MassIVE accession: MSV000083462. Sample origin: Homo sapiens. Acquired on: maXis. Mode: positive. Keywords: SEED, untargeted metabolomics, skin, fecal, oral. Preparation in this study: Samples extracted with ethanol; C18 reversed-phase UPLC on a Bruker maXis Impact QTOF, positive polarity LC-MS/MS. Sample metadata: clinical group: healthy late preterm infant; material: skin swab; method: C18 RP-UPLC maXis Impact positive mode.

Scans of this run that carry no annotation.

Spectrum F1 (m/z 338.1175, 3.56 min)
338.1194 100
89.0614 48
245.0739 39
133.0872 21
105.0357 20
321.1896 20
149.0658 19
58.0457 18

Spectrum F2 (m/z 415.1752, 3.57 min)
263.0859 100
245.0753 83
227.0652 31
264.0898 10
415.1731 8
205.0885 8
281.0964 8
246.0789 8
173.0617 8
209.0530 7
217.0901 7
171.0379 6
190.0697 5
189.0484 5

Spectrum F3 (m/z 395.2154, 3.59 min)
395.2157 100
393.1973 11
245.0767 9
211.1004 7
263.0885 7
181.0555 5
215.0295 4

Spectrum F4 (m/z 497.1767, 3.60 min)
497.1765 100
107.0525 18
307.1585 11
187.1160 9
357.1268 8
437.1528 6
268.1021 4
341.1302 4
281.1517 4
169.0511 4
337.1139 4
133.0666 4
151.0429 4
213.0770 4

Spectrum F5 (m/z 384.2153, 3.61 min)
384.2149 100
382.2114 16
381.7093 13
381.2050 11
133.0896 9
89.0622 8
207.0591 8
177.1188 7
245.0765 7
359.6897 6
249.1086 6
277.0992 5
375.2088 5
382.7027 5

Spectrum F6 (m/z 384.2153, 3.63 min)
384.2156 100
381.7085 48
205.1363 22
177.1172 17
359.6982 10
251.0825 9
105.0369 9
133.0920 9
382.1602 8
231.0998 8

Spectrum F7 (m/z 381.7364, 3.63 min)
133.0898 100
251.0896 100
379.2188 75
183.0827 63
177.1186 59
233.0768 59
163.0350 54
359.1911 53
227.1091 53
277.1065 51
183.1492 50
189.0471 47
207.0581 42
89.0641 39

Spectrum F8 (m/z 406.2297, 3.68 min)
406.2293 100
403.2208 22
403.7212 18
133.0900 14
149.0653 12
177.1169 11
105.0375 11
89.0633 11
404.2261 9
251.0853 9
381.7072 9
277.1061 7
207.0586 5
233.0759 5

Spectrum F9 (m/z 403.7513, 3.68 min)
371.0891 100
197.0172 98
285.0724 93
215.0302 85
133.0904 80
177.1200 70
89.0626 70
251.0861 68
381.2079 64
233.0782 64
149.0655 59
105.0375 57
240.1203 56
196.0889 55

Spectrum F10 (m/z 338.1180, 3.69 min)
105.0371 100
215.0290 79
230.0768 69
285.0728 59
197.0179 47
267.0615 38
179.0075 28
231.0787 27
163.0321 24
286.0758 23
106.0404 22
216.0320 22
149.0648 22
207.0612 21

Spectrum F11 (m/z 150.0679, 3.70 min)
105.0387 100
95.0529 26
77.0425 16
106.0420 9
150.0680 2

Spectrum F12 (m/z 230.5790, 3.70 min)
215.0295 100
105.0376 82
197.0187 57
149.0644 45
179.0072 33
160.9962 13
95.0533 9
106.0416 9
216.0329 8
150.0679 7
163.0340 7
198.0207 5
77.0425 5
181.0446 4

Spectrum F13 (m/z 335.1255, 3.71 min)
230.0772 100
105.0375 63
215.0296 55
285.0735 47
197.0186 33
267.0629 31
163.0331 17
149.0645 17
179.0073 16
181.0443 15
207.0602 12
225.0714 9
160.9964 7
145.0219 6

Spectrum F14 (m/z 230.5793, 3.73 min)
215.0299 100
105.0378 87
197.0188 68
149.0643 43
179.0078 35
160.9960 14
216.0331 9
95.0520 9
106.0418 8
77.0424 8
150.0668 6
163.0327 5
198.0211 5
119.0053 5

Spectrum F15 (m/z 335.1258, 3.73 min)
230.0773 100
105.0372 64
215.0297 52
285.0737 45
267.0624 32
197.0190 28
179.0080 18
149.0643 16
163.0334 16
181.0438 14
207.0611 11
225.0712 9
249.0512 6
160.9963 6

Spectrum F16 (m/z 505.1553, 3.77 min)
285.0738 100
313.0698 91
295.0588 79
267.0626 64
215.0300 51
197.0186 26
286.0769 20
179.0076 15
314.0739 15
249.0535 13
296.0632 12
233.0855 10
181.0565 7
268.0659 6

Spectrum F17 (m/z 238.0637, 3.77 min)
105.0372 100
150.9873 46
149.0644 28
169.0016 17
212.9838 14
151.9920 7
164.9714 6
195.0197 6
215.0286 5
160.9825 5
95.0548 5
163.0847 5

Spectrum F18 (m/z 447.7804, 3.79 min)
234.0888 100
233.0858 90
235.0920 72
149.0643 64
133.0897 32
177.1174 21
89.0616 21
105.0348 16
230.0747 12
236.0971 11
262.1331 11
425.2323 11
166.0956 11
285.0754 9

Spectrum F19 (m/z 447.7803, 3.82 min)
133.0902 100
89.0633 71
233.0842 67
234.0885 58
235.0881 38
177.1185 30
80.0592 19
102.0705 19
149.0646 15
275.0859 14
124.0854 13
285.0744 13
215.0302 13
445.2421 12

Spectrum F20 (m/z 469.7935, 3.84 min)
133.0908 100
261.1181 57
89.0634 52
177.1172 49
233.0822 49
144.0817 47
447.2502 36
285.0786 28
277.1023 25
221.1444 23
102.0701 19
197.0179 17
467.2442 17
166.0969 16

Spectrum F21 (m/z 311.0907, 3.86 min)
156.0816 100
156.0164 37
108.0480 32
311.0908 19
92.0529 19
154.0661 11
245.1111 9
149.0648 9
155.0724 7
218.0287 7
173.0637 6
157.0846 5
230.0864 4
105.0369 4

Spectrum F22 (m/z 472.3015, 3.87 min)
133.0896 100
469.2617 61
89.0639 52
469.7649 33
177.1174 30
261.1174 29
233.0858 28
102.0717 18
265.1448 14
470.2662 13
87.0489 12
285.0728 11
73.0322 11
80.0583 10

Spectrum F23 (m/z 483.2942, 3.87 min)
133.0905 100
89.0628 64
177.1180 53
102.0708 23
144.0817 18
124.0833 10
221.1463 10
178.1206 8
285.0740 7
481.2731 6
87.0481 6
111.0782 5
215.0309 5
365.1385 5

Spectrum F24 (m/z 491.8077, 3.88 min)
133.0896 100
177.1184 80
89.0632 61
144.0801 54
301.1036 35
469.2632 26
285.0752 24
166.0956 23
240.1190 19
277.1041 17
221.1447 16
469.7635 15
233.0824 15
218.1083 13

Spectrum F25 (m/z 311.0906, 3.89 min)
156.0817 100
156.0163 34
108.0478 29
92.0532 20
311.0911 18
149.0643 13
154.0652 11
245.1108 10
173.0643 8
155.0730 6
157.0838 6
105.0380 6
218.0302 5
141.0586 4

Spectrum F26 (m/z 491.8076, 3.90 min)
133.0906 100
89.0635 69
177.1179 35
102.0716 23
285.0728 20
144.0837 18
166.0979 15
303.0395 12
221.1433 12
233.0811 12
301.1059 10
134.0933 9
146.0981 9
149.0597 9

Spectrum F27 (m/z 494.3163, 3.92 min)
133.0907 100
89.0634 62
491.2761 55
285.0739 46
491.7755 28
177.1172 27
102.0722 22
303.0388 21
267.0639 17
492.2749 15
233.0855 14
146.0981 12
215.0301 11
144.0833 11

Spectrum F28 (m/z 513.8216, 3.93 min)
133.0900 100
211.1769 65
89.0633 61
177.1184 57
193.1642 41
144.0825 40
175.1516 40
135.1215 39
109.1039 29
127.0451 21
166.0966 20
137.0992 18
305.1494 17
277.1058 13

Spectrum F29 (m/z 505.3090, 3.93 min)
133.0904 100
89.0637 90
177.1173 61
102.0714 32
124.0834 22
144.0818 19
285.0735 16
221.1474 12
134.0939 11
215.0271 10
87.0472 9
267.0651 9
80.0574 8
166.1005 8

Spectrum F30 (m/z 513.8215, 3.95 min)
133.0903 100
89.0630 60
211.1745 45
177.1178 37
124.0847 32
144.0807 30
305.1454 23
102.0706 20
137.0994 20
233.0845 19
109.1071 17
146.0995 16
135.1199 15
193.1665 15

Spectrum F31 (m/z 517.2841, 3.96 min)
133.0908 100
89.0624 70
211.1757 67
193.1662 58
135.1224 54
109.1054 41
175.1529 34
124.0849 29
177.1181 27
305.1489 25
146.0996 24
127.0429 16
137.1010 15
194.1695 14

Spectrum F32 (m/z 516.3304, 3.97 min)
133.0891 100
211.1760 84
89.0632 77
193.1654 48
305.1469 46
135.1203 42
513.2903 30
109.1046 27
177.1175 26
102.0715 25
124.0829 23
513.7950 20
80.0580 19
137.1003 18

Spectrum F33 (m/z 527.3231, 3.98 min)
133.0910 100
89.0632 48
177.1179 37
144.0813 25
124.0856 17
102.0697 15
166.0957 14
146.1007 13
221.1422 12
155.1080 10
134.0917 10
181.0526 10
87.0453 9
131.0738 8

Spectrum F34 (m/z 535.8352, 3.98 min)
133.0900 100
89.0632 55
177.1182 47
144.0815 43
325.1385 22
337.1138 18
124.0825 17
134.0940 15
513.2906 13
221.1443 10
188.1046 10
166.0921 8
146.0981 8
178.1231 8

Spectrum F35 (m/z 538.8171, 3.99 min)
538.8151 100
133.0906 35
89.0630 16
177.1164 11
124.0846 8
535.8032 8
536.3084 6
80.0574 6
535.3036 5
337.1168 5
144.0821 4
102.0705 4
221.1451 4
537.2880 3

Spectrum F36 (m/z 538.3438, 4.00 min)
133.0914 100
89.0633 60
177.1186 44
535.3066 40
535.8066 32
102.0708 28
337.1169 19
124.0860 19
144.0822 15
536.3072 13
221.1440 11
166.0966 11
261.1135 11
87.0493 11

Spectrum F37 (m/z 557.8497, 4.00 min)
133.0898 100
177.1189 70
89.0631 68
144.0813 42
166.0949 40
221.1460 27
277.1057 24
188.1083 19
259.0928 19
87.0477 13
155.1037 11
555.2111 10
73.0327 9
178.1254 9

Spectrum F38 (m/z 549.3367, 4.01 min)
337.1154 100
338.1195 19
233.0865 16
133.0908 11
177.1177 7
89.0638 6
144.0824 3
237.1193 2
221.1437 2

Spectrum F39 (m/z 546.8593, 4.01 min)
337.1161 100
338.1196 20
233.0854 12
133.0900 9
177.1186 5
89.0640 5
339.1217 3
102.0724 2

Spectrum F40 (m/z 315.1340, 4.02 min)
149.0643 100
105.0374 32
150.0678 10
106.0400 4

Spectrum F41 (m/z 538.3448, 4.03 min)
133.0909 100
102.0724 32
89.0637 31
177.1178 27
124.0840 22
535.3046 22
337.1176 15
261.1087 13
146.0982 12
535.7988 10
215.0313 9
87.0481 9
230.0750 9
338.1228 9

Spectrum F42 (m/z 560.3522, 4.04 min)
133.0909 100
89.0638 71
337.1180 56
557.3156 41
177.1174 37
102.0718 35
144.0834 25
557.8247 22
124.0837 19
558.3196 19
134.0941 16
80.0570 15
155.1028 12
166.0978 11

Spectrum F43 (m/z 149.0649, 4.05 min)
105.0392 100
95.0537 33
149.0653 32
77.0427 24
106.0433 10

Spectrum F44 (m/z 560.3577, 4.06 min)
133.0901 100
337.1135 69
89.0628 36
177.1169 31
102.0707 26
349.2114 26
124.0870 24
557.3179 19
144.0847 15
249.1547 14
557.8210 13
233.0862 13
349.1788 13
87.0477 11

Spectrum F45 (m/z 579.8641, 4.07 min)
133.0910 100
89.0629 41
177.1185 37
144.0812 22
124.0853 22
102.0690 21
337.1169 21
155.1042 19
365.1472 18
267.1661 14
221.1473 13
131.0744 12
166.0951 11
367.1528 11

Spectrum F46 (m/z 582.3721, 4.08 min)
133.0901 100
89.0630 47
267.1656 32
102.0707 32
177.1179 29
579.3326 28
337.1160 27
579.8290 21
124.0829 15
146.1012 14
155.1050 13
166.0924 12
580.3484 11
144.0805 9

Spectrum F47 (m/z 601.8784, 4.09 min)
133.0913 100
407.0726 49
177.1184 42
89.0627 34
144.0822 29
166.0970 26
409.0730 13
285.0722 13
80.0599 10
87.0483 10
337.1176 10
124.0865 10
134.0942 10
221.1455 10

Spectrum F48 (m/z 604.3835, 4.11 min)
133.0912 100
89.0634 64
601.3492 41
177.1163 39
337.1198 32
166.0965 31
102.0708 30
409.0733 25
144.0810 23
146.0981 23
124.0829 18
365.1507 18
601.8492 17
188.1143 17

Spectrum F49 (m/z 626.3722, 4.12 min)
623.0544 100
626.3719 94
624.0568 29
133.0917 13
541.0262 11
623.8638 9
144.0818 8
89.0636 8
177.1178 8
623.3643 7
166.0965 7
559.0354 5
624.3658 4
124.0858 3

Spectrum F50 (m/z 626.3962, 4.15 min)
623.0546 100
624.0583 28
133.0907 11
541.0283 10
177.1169 6
89.0636 6
559.0436 4
479.0133 4
144.0818 4
622.0558 4
435.1082 3
623.3633 3
540.0278 3
151.0420 3

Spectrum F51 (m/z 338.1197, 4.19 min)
338.1216 100
197.0192 31
215.0330 28
105.0390 24
149.0649 22
135.0885 18

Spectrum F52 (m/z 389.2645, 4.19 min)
389.2639 100
105.0367 5
215.0328 4
149.0618 3
387.2520 2
137.0657 2
247.0901 2

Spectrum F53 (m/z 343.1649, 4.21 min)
105.0377 100
163.0802 93
106.0415 12
181.0547 9
164.0843 8
265.1082 5
149.0645 4

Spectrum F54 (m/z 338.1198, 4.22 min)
338.1183 100
105.0383 22
215.0325 21
99.0421 17

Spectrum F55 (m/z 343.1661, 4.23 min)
163.0809 100
105.0373 83
106.0419 11
164.0858 9
247.0948 8
155.1095 6
215.0291 6
145.0699 6
97.0665 6
137.1018 5
229.0825 5
207.0591 5

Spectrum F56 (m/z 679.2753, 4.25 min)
365.1492 100
337.1163 51
366.1510 20
338.1211 12
367.1564 4
335.1930 3
367.2178 3

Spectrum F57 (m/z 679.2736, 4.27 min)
365.1483 100
337.1152 54
366.1520 23
338.1188 11
367.1551 4
243.1057 3
367.2254 2

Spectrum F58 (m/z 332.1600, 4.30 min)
149.0650 100
105.0375 28
150.0684 7
106.0416 3
209.1230 3

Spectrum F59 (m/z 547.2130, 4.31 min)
337.1156 100
338.1184 18
233.0864 14
339.1234 4

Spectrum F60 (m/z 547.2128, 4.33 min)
337.1160 100
338.1198 19
233.0861 16
335.1942 4
339.1227 3

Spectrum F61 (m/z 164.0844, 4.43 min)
105.0387 100
95.0525 32
77.0426 19
106.0434 6
96.0584 3

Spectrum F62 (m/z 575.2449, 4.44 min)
337.1162 100
261.1187 30
338.1192 21
365.1481 6
262.1208 6
339.1238 2

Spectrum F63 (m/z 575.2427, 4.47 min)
337.1153 100
261.1184 27
338.1199 19
365.1474 11
262.1220 5
339.1197 3
366.1511 3

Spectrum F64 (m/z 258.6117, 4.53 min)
105.0378 100
215.0300 55
163.0807 37
197.0188 32
179.0071 17
106.0411 11
160.9971 8
164.0840 8
216.0349 6
95.0529 5
211.0349 4
198.0218 4
191.0660 3
233.0406 3

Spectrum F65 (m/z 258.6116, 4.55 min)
105.0374 100
215.0301 53
163.0806 40
197.0185 36
179.0064 17
160.9972 8
106.0414 6
164.0828 4
198.0223 4
233.0405 4
211.0345 4
229.0458 4
95.0535 3
216.0328 3

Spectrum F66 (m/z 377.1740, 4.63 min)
258.1088 100
215.0298 61
295.0959 45
197.0188 38
313.1058 30
197.0898 22
179.0071 20
105.0370 17
206.0959 12
209.0745 11
277.0812 10
191.0654 10
160.9979 9
216.0346 6

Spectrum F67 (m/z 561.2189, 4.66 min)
323.0905 100
341.1016 99
313.1057 73
295.0944 47
215.0289 38
197.0185 29
342.1051 22
324.0934 21
261.1154 20
179.0063 15
314.1103 10
296.1038 10
255.0641 8
515.2072 8

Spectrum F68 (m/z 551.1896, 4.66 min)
331.0731 100
313.1051 82
295.0953 76
215.0306 64
333.0714 37
197.0199 26
313.0653 22
163.0786 21
332.0766 19
255.0624 12
515.2109 12
314.1091 12
261.1208 11
160.9979 11

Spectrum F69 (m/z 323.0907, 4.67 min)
215.0297 100
197.0186 59
179.0075 26
160.9970 17
216.0328 13
295.0948 9
313.1019 8
198.0226 7
233.0373 5
105.0367 5
180.0153 4
238.0449 4
321.1823 4
225.0526 3

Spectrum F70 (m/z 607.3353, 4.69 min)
387.2176 100
369.2067 54
388.2198 24
366.1502 21
351.1953 13
365.1468 13
287.1239 11
370.2106 9
261.1156 9
607.3396 7
262.1217 6
269.1102 6
367.1489 5
247.0932 3

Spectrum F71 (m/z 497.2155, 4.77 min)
261.1174 100
259.1019 44
497.2151 17
437.1902 15
262.1215 13
377.1699 12
317.1464 7
260.1029 7
175.1185 5
438.1952 4
378.1683 4
257.1219 4
117.0744 3
133.1051 3

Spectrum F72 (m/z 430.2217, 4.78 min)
149.0647 100
235.1393 54
175.1178 33
105.0367 17
157.1064 12
197.0199 11
150.0677 10
131.0889 9
133.1061 9
427.2670 7
215.0288 7
227.1317 7
129.0737 7
113.0631 6

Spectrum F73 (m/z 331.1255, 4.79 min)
149.0642 100
105.0372 28
331.1237 16
150.0673 9
197.0174 2

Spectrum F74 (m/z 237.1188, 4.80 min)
105.0367 100
163.0813 16
77.0418 5
215.0297 4
227.0652 4
95.0521 3

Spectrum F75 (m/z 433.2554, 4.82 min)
245.1465 100
227.1338 88
189.1170 61
125.0995 57
235.1387 46
171.1061 41
149.0649 39
97.1049 26
228.1363 16
175.1140 14
377.1620 12
246.1507 11
107.0899 11
126.1034 11

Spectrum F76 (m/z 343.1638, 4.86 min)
105.0370 100
163.0797 88
164.0843 12
263.0851 8
215.0277 7
106.0379 6
105.0119 5
231.0997 5

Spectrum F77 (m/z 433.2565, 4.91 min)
227.1337 100
245.1448 52
125.0998 45
189.1182 28
97.1051 19
415.2421 18
171.1067 18
228.1380 13
397.2314 12
175.1161 12
107.0872 9
153.0947 8
246.1500 8
227.0988 6

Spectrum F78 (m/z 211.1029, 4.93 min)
105.0373 100
149.0639 60
95.0530 12
106.0390 11
150.0700 5

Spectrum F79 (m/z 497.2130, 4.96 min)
261.1163 100
497.2124 44
437.1903 29
377.1656 23
175.1126 12
235.1382 12
262.1160 11
317.1417 11
173.1013 10
438.1959 9
267.0631 9
157.1059 8
285.0744 8
215.0303 7

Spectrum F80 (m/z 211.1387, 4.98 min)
105.0375 100
149.0641 50
95.0520 13
106.0415 5
91.0576 5
77.0403 5
105.0123 4
150.0666 4
81.0743 4

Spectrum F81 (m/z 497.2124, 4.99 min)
261.1166 100
437.1892 39
497.2114 29
377.1661 18
438.1916 14
175.1180 13
317.1377 11
235.1416 9
262.1207 9
173.1019 8
105.0380 7
233.1258 7
117.0739 6
197.0233 6

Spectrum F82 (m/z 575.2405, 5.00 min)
337.1140 100
261.1164 54
365.1451 21
338.1163 17
262.1198 7
366.1530 4
285.1086 3
339.1112 2

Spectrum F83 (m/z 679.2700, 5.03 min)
365.1452 100
337.1133 58
366.1499 19
338.1149 12
367.1435 6
243.1442 4
365.0853 3
339.1157 2
387.2065 2
247.0932 2

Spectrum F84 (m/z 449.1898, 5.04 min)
449.1905 100
333.1019 27
447.2484 6
215.0281 4
334.1079 3
149.0655 3
227.1331 3
447.2970 3
139.0498 2
233.0837 2
407.0621 2
105.0363 2

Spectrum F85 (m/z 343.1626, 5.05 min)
105.0363 100
163.0801 95
149.0628 13
164.0830 12
179.0733 6
215.0253 6
106.0394 6
135.0426 6

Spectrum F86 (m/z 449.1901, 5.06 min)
449.1906 100
333.1027 26
334.1039 4
447.2543 4
447.2926 3
105.0360 3
215.0280 3
233.0869 3
149.0616 3
227.1354 3
125.0984 3
197.0153 3
259.1599 2
387.2173 2

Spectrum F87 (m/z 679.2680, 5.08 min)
365.1453 100
337.1141 56
366.1479 20
338.1169 15
367.1241 6
409.1687 2

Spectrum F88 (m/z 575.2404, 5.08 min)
337.1137 100
261.1162 55
338.1166 22
365.1483 21
262.1205 7
201.1325 7
159.1223 3
339.1209 3
366.1493 3
143.0863 3
233.0781 2

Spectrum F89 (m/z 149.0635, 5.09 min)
105.0382 100
95.0522 23
149.0628 21
77.0425 16
106.0404 10

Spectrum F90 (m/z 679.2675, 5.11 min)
365.1445 100
337.1127 50
353.1079 50
366.1488 25
338.1168 15
354.1098 7
351.2176 4
367.1523 4
349.2148 3
387.2168 2
243.1410 2

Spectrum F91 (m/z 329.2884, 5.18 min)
149.0629 100
84.0839 65
165.0580 46
121.0314 42
130.0898 41
105.0366 23
147.1158 18
329.2859 10
266.2545 8
129.1026 4
150.0694 4
267.2620 4
85.0873 3
122.0367 3
